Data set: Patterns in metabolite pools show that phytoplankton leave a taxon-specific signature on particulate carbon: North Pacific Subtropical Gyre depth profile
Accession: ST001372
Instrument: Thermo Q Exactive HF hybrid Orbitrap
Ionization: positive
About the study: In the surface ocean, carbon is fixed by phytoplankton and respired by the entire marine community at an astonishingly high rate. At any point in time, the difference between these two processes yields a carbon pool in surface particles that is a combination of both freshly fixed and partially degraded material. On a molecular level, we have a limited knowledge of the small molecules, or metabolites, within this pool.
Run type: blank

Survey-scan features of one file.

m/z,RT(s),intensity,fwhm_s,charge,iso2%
693.495,768,1.3e5,5,2,-
94.546,770,5.8e4,6,-,-
213.983,772,3.3e5,331,-,-
215.980,772,1.0e5,321,-,-
172.957,772,9.5e4,309,-,-
130.035,774,1.4e5,310,-,-
130.522,775,1.3e5,269,-,-
94.547,775,5.5e4,8,-,-
722.516,776,1.4e5,4,2,-
371.316,777,7.6e4,3,1,-
94.546,777,5.5e4,14,-,-
751.537,783,1.2e5,5,2,-
156.991,784,7.8e4,9,-,-
338.342,785,5.4e5,3,1,3
129.536,786,9.2e4,292,-,-
95.061,786,9.8e4,326,-,-
167.034,786,8.9e4,3,-,-
297.172,786,7.4e4,2,2,-
268.670,786,5.6e4,2,-,-
276.659,787,6.2e5,3,2,-
111.040,787,4.5e5,4,-,-
279.159,787,3.6e5,3,1,-
284.645,787,3.1e5,3,2,-
121.029,787,2.9e5,2,1,-
454.293,787,2.6e5,2,1,-
264.132,787,1.8e5,3,2,-
415.132,787,1.7e5,2,1,-
798.589,787,1.2e5,2,1,-
429.241,787,9.9e4,2,1,-
437.319,787,9.9e4,4,-,-
399.159,787,9.2e4,3,1,-
786.569,787,8.0e4,3,-,-
438.757,787,8.0e4,2,2,-
516.264,787,5.9e4,3,1,-
430.771,787,5.5e4,2,2,-
303.006,787,5.4e4,3,-,-
397.293,787,3.1e5,4,1,-
131.035,787,1.7e5,325,-,-
108.023,787,5.6e4,217,-,-
156.991,789,7.7e4,9,-,-
780.558,789,1.1e5,5,2,-
628.195,790,6.1e4,3,1,33
469.416,793,7.1e4,4,1,-
94.546,793,6.3e4,8,-,-
809.579,796,1.1e5,4,2,-
94.546,800,5.5e4,3,-,-
156.991,802,8.1e4,9,-,-
838.600,802,9.2e4,5,2,-
94.546,803,5.8e4,6,-,-
156.991,805,7.4e4,5,-,-
94.546,806,5.1e4,7,-,-
451.406,808,1.9e5,3,1,6
867.621,808,6.7e4,4,2,-
94.547,809,5.9e4,8,-,-
156.991,810,7.3e4,8,-,-
205.017,815,2.8e5,306,1,-
286.195,815,6.5e4,3,2,-
459.430,815,2.9e5,3,1,5
307.728,815,2.0e5,3,2,-
452.415,815,9.3e4,3,-,-
432.392,816,2.7e5,3,1,-
295.200,816,7.0e4,3,2,-
306.709,816,6.4e4,3,2,-
500.456,816,5.8e4,3,1,-
140.011,816,8.6e4,327,-,-
94.546,818,5.8e4,2,-,-
422.371,819,6.2e5,3,1,4
156.991,819,6.9e4,5,-,-
94.546,820,5.6e4,5,-,-
114.559,820,1.9e5,336,-,-
702.214,822,5.9e4,3,1,41
451.406,823,6.8e4,9,1,-
216.096,826,5.2e4,26,-,-
169.141,826,5.2e4,31,-,-
156.991,826,6.5e4,8,-,-
215.090,826,7.0e4,233,-,-
94.546,827,5.1e4,6,-,-
662.149,830,5.4e4,5,-,-
123.046,833,7.6e4,22,-,-
94.546,833,5.3e4,13,-,-
531.409,833,1.1e5,3,1,-
447.347,834,1.6e5,19,1,4
156.991,838,6.4e4,6,-,-
156.991,841,6.1e4,3,-,-
94.546,841,5.1e4,8,-,-
156.991,844,6.4e4,6,-,-
368.426,846,1.4e5,5,1,-
776.233,850,5.7e4,2,1,46
111.040,851,2.6e5,5,-,-
452.415,851,1.9e5,3,-,-
433.400,851,1.6e5,3,-,-
170.123,851,1.3e5,3,-,-
92.038,851,9.4e4,393,-,-
483.453,851,5.2e4,3,1,-
432.392,851,3.3e5,3,-,-
450.402,851,8.2e4,3,-,-
451.406,851,6.9e4,4,-,-
94.546,852,5.3e4,2,-,-
123.046,855,5.8e4,6,-,-
536.166,857,9.7e4,3,1,23
156.991,860,5.6e4,13,-,-
156.991,861,4.9e4,2,-,-
123.046,865,5.8e4,17,-,-
582.594,866,1.3e5,5,1,8
543.544,866,1.3e5,5,1,-
559.518,866,1.7e5,5,1,6
156.991,867,5.4e4,6,-,-
156.991,872,5.2e4,66,-,-
610.185,885,2.1e5,3,1,31
610.625,887,1.3e5,6,1,9
587.549,888,1.7e5,7,1,9
571.576,888,1.3e5,6,1,8
111.021,894,1.8e5,7,-,-
663.455,895,3.0e5,3,1,11
708.512,895,1.8e5,3,1,11
680.481,895,1.8e5,3,1,12
111.020,895,1.7e5,2,-,-
94.546,903,5.5e4,22,-,-
135.048,903,5.2e4,154,-,-
111.021,905,1.9e5,22,-,-
593.599,908,1.5e5,7,1,10
684.204,910,2.5e5,3,1,42
111.021,927,1.6e5,17,-,-
758.223,933,1.5e5,3,1,47
111.021,941,1.4e5,8,-,-
136.062,947,6.8e4,262,-,-
111.021,948,1.3e5,13,-,-
832.242,954,6.4e4,4,1,54
434.405,958,7.1e4,7,-,-
170.123,958,6.1e4,6,-,-
111.021,962,1.1e5,3,-,-
111.021,967,1.0e5,3,-,-
111.021,971,1.1e5,10,-,-
100.113,979,4.6e5,468,-,-
885.811,979,1.9e5,8,1,19
884.804,979,4.9e4,9,-,-
111.021,981,1.0e5,5,-,-
111.021,992,9.5e4,5,-,-
111.021,1000,1.1e5,5,-,-
102.128,1002,6.0e4,187,-,-
111.021,1007,1.0e5,12,-,-
123.092,1009,7.0e4,210,-,-
435.411,1022,1.4e5,63,-,-
247.167,1023,5.6e4,226,1,-
867.800,1024,8.7e4,23,1,-
866.794,1025,8.2e4,23,-,-
162.043,1060,2.6e5,162,-,-
132.531,1060,2.5e5,31,-,-
111.021,1060,2.1e5,20,-,-
200.147,1060,2.1e5,162,1,-
225.196,1060,7.4e4,141,-,-
217.105,1061,9.0e4,124,1,-
112.018,1062,8.3e4,32,-,-
118.087,1062,7.1e4,43,-,-
132.035,1062,6.5e4,29,-,-
181.015,1064,1.1e5,34,-,-
104.108,1071,6.3e4,33,-,-
249.111,1072,6.1e4,96,-,-
226.035,1073,5.1e4,86,-,-
144.982,1077,6.2e5,203,-,-
146.980,1077,2.8e5,183,-,-
106.053,1078,9.5e4,2,-,-
157.061,1078,4.9e4,2,-,-
95.025,1079,1.1e5,2,-,-
130.050,1079,5.0e4,1,-,-
173.082,1079,7.1e4,2,-,-
151.062,1079,6.3e4,1,-,-
259.118,1079,5.2e4,1,-,-
